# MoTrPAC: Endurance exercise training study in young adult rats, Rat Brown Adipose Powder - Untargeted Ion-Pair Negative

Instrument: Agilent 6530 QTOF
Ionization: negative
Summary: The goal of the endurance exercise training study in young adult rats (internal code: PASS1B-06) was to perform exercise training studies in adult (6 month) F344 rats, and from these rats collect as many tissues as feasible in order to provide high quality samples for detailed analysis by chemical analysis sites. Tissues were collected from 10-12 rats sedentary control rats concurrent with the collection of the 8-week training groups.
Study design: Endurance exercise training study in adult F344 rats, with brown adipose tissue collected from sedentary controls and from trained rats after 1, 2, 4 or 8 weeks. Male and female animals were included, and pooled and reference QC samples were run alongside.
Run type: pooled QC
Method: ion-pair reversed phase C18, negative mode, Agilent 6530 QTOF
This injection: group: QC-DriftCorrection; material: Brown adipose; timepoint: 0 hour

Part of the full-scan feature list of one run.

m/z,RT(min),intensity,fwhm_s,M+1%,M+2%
539.985,9.81,2.1e3,5,-,-
709.113,9.81,2.0e3,6,45,-
670.048,9.83,6.2e3,4,23,-
692.030,9.83,2.4e3,5,-,-
336.860,9.83,2.0e3,5,-,-
789.999,9.83,1.8e3,4,-,-
1001.986,9.85,7.0e3,4,32,-
1099.952,9.85,2.0e3,4,-,-
904.017,9.86,4.8e3,5,37,-
760.071,9.86,3.8e3,4,-,-
800.033,9.86,2.3e3,4,-,-
662.102,9.88,5.3e3,7,41,-
806.049,9.88,4.8e3,5,-,-
1124.063,9.88,3.4e3,4,49,-
725.097,9.88,2.1e3,6,45,-
1189.114,9.90,7.1e3,4,34,21
696.144,9.90,6.3e3,15,-,-
1026.095,9.90,5.8e3,4,26,-
540.054,9.90,3.0e3,7,-,-
771.076,9.90,3.0e3,6,-,-
1135.110,9.91,6.6e3,5,33,-
545.973,9.91,5.7e3,5,24,-
951.019,9.91,3.6e3,4,21,-
1129.095,9.91,3.5e3,5,38,-
1169.095,9.91,3.1e3,7,-,-
567.953,9.91,1.8e3,4,-,-
1193.046,9.93,7.1e3,5,35,14
787.999,9.93,6.2e3,7,28,13
973.002,9.93,4.7e3,6,40,-
1089.130,9.93,3.4e3,7,41,-
594.062,9.93,3.3e3,8,17,-
994.984,9.93,2.2e3,6,-,-
772.043,9.93,2.1e3,4,-,-
441.040,9.94,4.1e3,6,-,-
905.963,9.94,4.1e3,6,29,-
969.099,9.94,4.1e3,6,25,-
525.946,9.94,2.9e3,7,-,-
868.072,9.94,2.7e3,6,-,-
637.059,9.94,2.6e3,9,30,-
1038.173,9.94,2.0e3,9,29,-
1086.265,9.94,1.9e3,6,46,-
1021.091,9.96,8.4e3,6,30,-
891.004,9.96,4.0e3,6,30,-
530.007,9.96,3.6e3,8,25,-
657.058,9.96,3.4e3,8,25,-
526.967,9.96,2.7e3,8,-,-
977.934,9.96,2.1e3,6,-,-
974.938,9.96,1.9e3,6,-,-
532.982,9.98,7.9e3,11,22,-
780.034,9.98,5.7e3,5,28,-
918.997,9.98,4.3e3,7,25,-
980.932,9.98,2.6e3,6,53,-
978.933,9.98,2.3e3,6,76,-
773.085,9.98,2.1e3,10,43,-
912.984,9.98,2.0e3,7,53,-
1003.975,9.98,1.9e3,8,-,-
1002.911,9.98,1.8e3,5,-,-
353.005,9.99,3.3e3,5,-,-
553.902,9.99,3.0e3,7,-,-
673.970,9.99,2.9e3,7,36,49
551.902,9.99,2.4e3,7,-,-
670.962,9.99,2.3e3,6,-,-
550.903,9.99,2.1e3,7,-,-
640.031,10.01,7.2e3,6,20,-
662.013,10.01,3.3e3,5,-,-
617.960,10.01,2.6e3,26,33,-
683.995,10.01,1.9e3,5,-,-
552.904,10.01,1.9e3,8,-,-
405.072,10.03,2.6e3,6,-,-
405.029,10.03,2.5e3,4,-,-
805.146,10.04,4.9e3,7,59,20
1089.187,10.06,9.4e3,5,41,-
1133.150,10.06,2.6e3,7,43,-
611.144,10.08,6.6e3,27,-,-
1111.168,10.08,5.1e3,6,49,30
389.079,10.08,2.9e3,7,-,-
706.121,10.09,4.9e3,7,31,13
493.107,10.11,8.1e3,5,28,12
916.213,10.11,3.8e3,7,40,26
803.838,10.13,2.3e3,14,-,-
617.242,10.13,2.3e3,6,48,-
612.147,10.14,1.9e3,27,61,-
455.097,10.19,9.4e3,6,21,-
399.100,10.19,5.9e3,6,18,-
644.148,10.19,3.2e3,5,27,-
338.989,10.19,2.9e3,6,-,-
540.073,10.19,2.1e3,6,-,-
346.056,10.21,4.7e3,35,-,-
964.229,10.21,2.8e3,6,41,23
326.193,10.24,3.8e3,25,-,-
467.182,10.24,2.3e3,6,-,-
422.088,10.29,2.6e3,5,14,-
522.986,10.29,1.9e3,23,-,-
486.876,10.31,2.8e3,16,-,-
124.984,10.33,4.2e3,23,-,-
143.991,10.33,2.1e3,12,-,-
443.251,10.34,2.1e3,7,-,-
225.926,10.36,2.5e3,22,-,-
345.134,10.39,5.6e3,6,27,-
325.066,10.43,8.8e3,6,24,-
388.061,10.43,5.8e3,5,-,-
410.043,10.43,4.2e3,6,-,-
403.008,10.43,3.8e3,6,-,-
404.020,10.43,2.2e3,4,-,-
629.156,10.43,2.2e3,5,-,-
432.024,10.43,1.8e3,4,-,-
495.021,10.43,1.8e3,8,29,-
517.004,10.43,1.8e3,6,-,-
832.060,10.44,3.6e3,6,21,-
971.201,10.44,1.9e3,5,-,-
854.044,10.46,1.9e3,8,-,-
481.978,10.48,2.0e3,25,-,-
493.107,10.51,2.8e3,5,-,-
656.831,10.51,1.9e3,9,-,-
462.066,10.53,4.0e3,6,-,-
225.926,10.53,2.6e3,10,-,-
161.914,10.53,2.1e3,29,-,-
484.048,10.53,2.1e3,6,-,-
172.992,10.53,1.8e3,6,-,-
589.922,10.54,2.3e3,12,-,-
594.051,10.54,2.2e3,5,-,-
613.950,10.54,2.0e3,7,-,-
515.090,10.56,7.8e3,6,24,-
798.235,10.56,5.8e3,5,40,16
600.067,10.56,4.6e3,6,43,-
874.111,10.56,3.8e3,6,-,-
896.092,10.56,3.8e3,4,-,-
509.071,10.56,3.0e3,4,-,-
795.260,10.56,3.0e3,5,43,-
512.115,10.56,2.8e3,7,31,-
1081.379,10.56,2.6e3,4,-,-
571.853,10.56,2.5e3,9,-,-
130.944,10.56,2.5e3,14,-,-
509.140,10.56,2.5e3,7,-,-
231.944,10.56,2.2e3,9,-,-
883.214,10.56,2.1e3,5,-,-
889.862,10.56,2.1e3,10,24,-
1003.052,10.56,2.0e3,6,-,-
770.024,10.56,1.9e3,6,-,-
401.898,10.58,3.5e3,8,-,-
543.965,10.58,3.2e3,22,-,-
685.044,10.58,2.6e3,6,-,-
634.930,10.59,5.9e3,10,14,-
719.908,10.59,4.8e3,10,20,-
804.885,10.59,3.2e3,10,-,-
316.921,10.59,2.8e3,10,-,-
1078.927,10.59,2.2e3,9,35,-
443.125,10.61,9.9e3,6,19,-
410.144,10.61,8.7e3,5,25,-
347.149,10.61,4.9e3,5,-,-
504.943,10.61,2.8e3,15,-,-
628.936,10.61,2.7e3,13,-,-
697.925,10.61,2.6e3,10,-,-
1056.946,10.61,2.2e3,11,38,-
991.113,10.61,2.0e3,4,49,-
877.923,10.63,4.0e3,6,-,-
1195.934,10.63,2.5e3,5,-,-
962.903,10.63,2.4e3,6,-,-
786.929,10.63,2.3e3,5,-,-
549.952,10.63,2.2e3,10,-,-
1151.968,10.64,7.1e3,5,25,13
792.946,10.64,5.8e3,6,22,-
701.951,10.64,4.4e3,5,24,-
1173.950,10.64,3.5e3,6,-,-
1123.992,10.64,2.9e3,4,40,-
1145.973,10.64,2.5e3,6,-,-
1106.960,10.64,2.4e3,5,-,-
1084.980,10.64,2.1e3,7,-,-
720.966,10.64,2.1e3,6,-,-
1086.022,10.66,9.6e3,6,37,-
1129.987,10.66,9.3e3,5,36,16
679.970,10.66,3.0e3,5,-,-
878.079,10.66,2.2e3,5,49,-
678.952,10.66,2.1e3,4,-,-
1063.000,10.66,1.9e3,7,-,-
708.123,10.68,7.7e3,6,41,9
771.119,10.68,6.3e3,6,39,16
793.102,10.68,4.8e3,4,31,-
832.100,10.68,4.0e3,10,35,-
976.086,10.73,4.8e3,9,36,-
828.114,10.73,2.8e3,6,-,-
495.102,10.74,9.9e3,6,42,-
885.091,10.74,3.1e3,8,38,-
593.021,10.74,2.7e3,6,31,-
1061.063,10.74,1.9e3,8,41,-
1035.173,10.76,6.2e3,8,45,27
1057.155,10.76,1.8e3,9,67,-
621.037,10.78,4.7e3,10,24,-
638.030,10.83,6.2e3,7,26,-
146.966,10.83,5.5e3,8,-,-
782.134,10.83,5.1e3,8,37,-
418.112,10.83,3.0e3,7,-,-
225.926,10.83,2.4e3,8,-,-
483.965,10.83,2.0e3,9,-,-
719.908,10.86,2.6e3,8,30,-
417.119,10.86,2.5e3,7,-,-
480.115,10.86,2.3e3,4,-,-
1011.937,10.86,2.1e3,10,-,-
755.074,10.88,3.1e3,5,-,-
1122.894,10.88,1.9e3,6,-,-
697.924,10.88,1.9e3,9,-,-
766.067,10.89,6.1e3,4,37,-
634.931,10.89,4.9e3,8,17,-
624.905,10.89,3.3e3,20,-,-
1100.912,10.89,2.8e3,6,-,-
776.111,10.89,2.5e3,6,-,-
1094.896,10.91,2.7e3,13,38,-
625.939,10.91,2.3e3,15,-,-
628.913,10.93,3.2e3,17,23,-
989.957,10.93,2.7e3,16,29,-
1090.885,10.93,2.2e3,17,-,-
528.973,10.94,7.7e3,16,-,-
1072.913,10.94,6.8e3,11,28,18
1043.451,10.94,2.0e3,7,-,-
587.978,10.94,1.9e3,13,43,-
1068.903,10.96,7.8e3,10,43,46
771.947,10.96,4.0e3,6,-,-
1042.949,10.96,3.8e3,6,28,-
1027.999,10.96,2.9e3,7,-,-
1058.949,10.96,2.0e3,14,33,-
1035.466,10.96,2.0e3,9,-,-
697.155,10.96,1.8e3,17,-,-
561.908,10.98,5.2e3,11,22,41
1159.039,10.98,2.6e3,7,42,19
789.451,10.98,2.3e3,6,-,-
1028.982,10.98,2.2e3,12,40,-
521.006,10.99,4.9e3,9,-,-
1028.005,10.99,2.4e3,9,-,-
605.913,10.99,1.8e3,14,-,-
835.041,11.01,5.1e3,6,16,-
1063.903,11.01,2.3e3,10,-,-
529.975,11.01,2.3e3,12,-,-
1045.958,11.01,2.1e3,12,-,-
590.930,11.03,5.7e3,13,20,-
739.202,11.03,3.8e3,17,43,-
618.922,11.03,2.5e3,10,-,-
748.115,11.04,4.5e3,6,23,-
576.909,11.04,2.0e3,15,-,-
1078.929,11.06,8.7e3,8,23,15
1087.878,11.06,6.1e3,8,33,-
1100.911,11.08,3.7e3,9,28,-
549.952,11.08,2.9e3,21,-,-
634.929,11.09,5.7e3,14,15,-
1122.892,11.09,2.6e3,9,-,-
1109.859,11.09,2.3e3,10,41,-
719.907,11.11,5.2e3,13,14,-
643.878,11.11,2.9e3,11,23,-
824.179,11.11,2.4e3,13,-,-
462.191,11.13,3.8e3,12,-,-
697.925,11.13,2.6e3,14,23,-
772.177,11.13,2.3e3,6,22,-
804.884,11.14,3.4e3,12,22,-
749.925,11.18,4.5e3,12,47,15
889.862,11.18,2.5e3,12,19,-
187.007,11.19,4.9e3,4,-,-
974.840,11.19,2.0e3,11,-,-
194.988,11.21,5.9e3,7,11,-
115.921,11.21,5.5e3,13,-,-
161.913,11.21,4.4e3,10,-,-
395.149,11.21,3.8e3,11,-,-
116.928,11.21,2.9e3,12,-,-
486.876,11.21,2.8e3,9,-,-
459.193,11.21,2.5e3,6,-,-
178.977,11.21,2.0e3,5,-,-
656.833,11.21,1.9e3,9,-,-
100.934,11.23,5.3e3,12,-,-
62.988,11.23,3.5e3,8,-,-
792.175,11.23,3.1e3,6,26,-
590.962,11.23,3.0e3,6,18,-
823.118,11.23,2.7e3,7,33,-
241.010,11.23,2.7e3,7,-,-
571.853,11.23,2.5e3,9,-,-
401.898,11.23,2.4e3,8,-,-
822.128,11.23,2.0e3,5,-,-
800.144,11.24,7.7e3,6,41,-
951.134,11.24,5.9e3,7,43,15
126.988,11.24,3.2e3,10,-,-
826.786,11.24,1.9e3,7,-,-
1146.068,11.26,7.4e3,9,38,16
63.993,11.26,4.7e3,9,-,-
1042.221,11.26,3.2e3,6,45,33
945.132,11.26,2.2e3,6,40,23
1159.101,11.28,5.5e3,8,47,23
226.995,11.28,2.9e3,11,-,-
561.541,11.29,4.2e3,8,46,-
1097.631,11.31,6.5e3,6,74,-
1108.621,11.31,2.7e3,6,180,-
1131.102,11.31,2.3e3,9,71,31
207.011,11.31,2.0e3,5,-,-
1093.659,11.33,9.0e3,6,48,13
546.075,11.33,6.0e3,6,45,-
1127.094,11.33,5.3e3,8,39,44
1104.146,11.33,5.0e3,6,90,-
1115.640,11.34,2.0e3,7,50,-
1014.149,11.36,6.0e3,7,34,17
1036.133,11.36,1.9e3,6,-,-
784.144,11.36,1.9e3,7,-,-
940.619,11.38,7.6e3,5,75,-
951.611,11.38,3.6e3,6,46,-
1171.640,11.39,3.7e3,5,79,-
1182.632,11.39,3.6e3,5,81,-
999.316,11.39,3.5e3,8,48,24
886.059,11.39,2.3e3,6,-,-
889.027,11.39,2.1e3,7,-,-
382.549,11.39,2.0e3,5,-,-
867.044,11.39,2.0e3,7,41,-
852.139,11.41,7.3e3,6,30,14
799.082,11.41,2.0e3,4,-,-
1064.997,11.43,5.5e3,5,33,17
981.019,11.43,3.9e3,11,43,-
634.928,11.43,1.9e3,34,-,-
1149.975,11.44,3.0e3,7,34,-
339.300,11.44,3.0e3,8,31,-
399.321,11.46,4.9e3,8,30,-
402.296,11.46,3.6e3,10,30,-
415.210,11.46,2.6e3,4,-,-
719.906,11.46,1.8e3,27,-,-
1022.034,11.49,4.8e3,6,30,18
549.167,11.49,2.3e3,5,-,-
852.091,11.51,7.1e3,6,32,-
937.058,11.51,7.0e3,6,34,-
915.077,11.51,6.4e3,6,31,-
1107.013,11.51,3.5e3,6,31,-
432.180,11.51,2.6e3,6,-,-
1191.990,11.51,2.0e3,7,44,26
1055.347,11.52,3.4e3,5,51,14
780.123,11.52,2.1e3,5,-,-
369.239,11.54,2.1e3,7,32,-
366.265,11.56,7.5e3,7,25,-
637.288,11.57,2.0e3,6,-,-
818.013,11.59,4.2e3,8,64,-
866.158,11.61,3.9e3,8,34,22
1144.171,11.66,5.1e3,7,50,24
560.589,11.66,1.9e3,7,44,-
212.979,11.67,9.7e3,5,-,-
477.183,11.67,5.9e3,5,-,-
1166.151,11.67,2.4e3,7,43,27
168.990,11.69,3.7e3,5,-,-
357.312,11.71,2.6e3,9,29,-
784.149,11.74,7.9e3,6,35,12
201.023,11.79,9.4e3,4,-,-
756.183,11.79,2.7e3,6,40,-
485.334,11.81,2.2e3,9,39,-
339.302,11.82,8.5e3,8,24,-
259.001,11.82,2.2e3,8,-,-
725.118,11.84,6.1e3,9,62,-
822.135,11.84,3.2e3,6,37,-
401.899,11.87,4.2e3,35,-,-
231.943,11.89,3.6e3,26,-,-
180.990,11.91,1.9e3,13,-,-
244.986,11.92,3.7e3,9,-,-
486.876,11.94,5.8e3,33,-,-
826.787,11.96,4.4e3,26,-,-
741.809,11.97,4.6e3,31,-,-
357.312,11.97,3.4e3,6,22,-
316.921,11.99,6.5e3,36,-,-
571.854,11.99,5.7e3,30,-,-
656.832,11.99,5.4e3,24,-,-
343.260,11.99,3.3e3,8,32,-
996.743,12.01,3.5e3,20,-,-
1166.698,12.01,2.0e3,21,-,-
911.765,12.02,3.8e3,27,-,-
1081.720,12.02,3.1e3,20,-,-
880.176,12.02,2.0e3,5,-,-
305.023,12.06,2.3e3,6,-,-
650.814,12.07,3.8e3,29,-,-
143.991,12.07,1.9e3,18,-,-
387.027,12.07,1.9e3,8,-,-
381.010,12.09,5.0e3,13,15,-
463.015,12.09,3.7e3,10,-,-
301.981,12.09,2.3e3,9,-,-
432.272,12.11,6.1e3,8,-,-
219.978,12.11,4.6e3,12,-,-
222.952,12.11,3.6e3,9,-,-
383.985,12.11,2.9e3,11,-,-
377.967,12.11,2.5e3,6,-,-
465.988,12.11,2.2e3,8,-,-
217.003,12.12,6.8e3,12,-,-
310.904,12.12,4.8e3,16,-,-
299.007,12.12,4.0e3,11,-,-
374.993,12.12,3.5e3,9,-,-
814.752,12.12,2.5e3,15,-,-
899.730,12.12,2.1e3,13,-,-
735.792,12.14,4.6e3,27,-,-
729.775,12.14,3.0e3,12,-,-
559.819,12.14,2.5e3,10,-,-
474.842,12.14,2.4e3,6,-,-
644.797,12.16,2.5e3,13,-,-
770.197,12.16,2.1e3,5,-,-
456.996,12.16,1.9e3,11,-,-
858.132,12.17,5.8e3,7,26,19
480.860,12.17,3.8e3,20,-,-
984.708,12.17,2.1e3,11,-,-
644.090,12.17,2.1e3,13,-,-
937.093,12.17,2.0e3,6,39,-
889.061,12.19,2.0e3,6,40,-
395.882,12.24,5.5e3,20,-,-
565.837,12.24,4.2e3,32,-,-
389.241,12.26,4.4e3,8,-,-
848.149,12.27,2.1e3,7,46,-
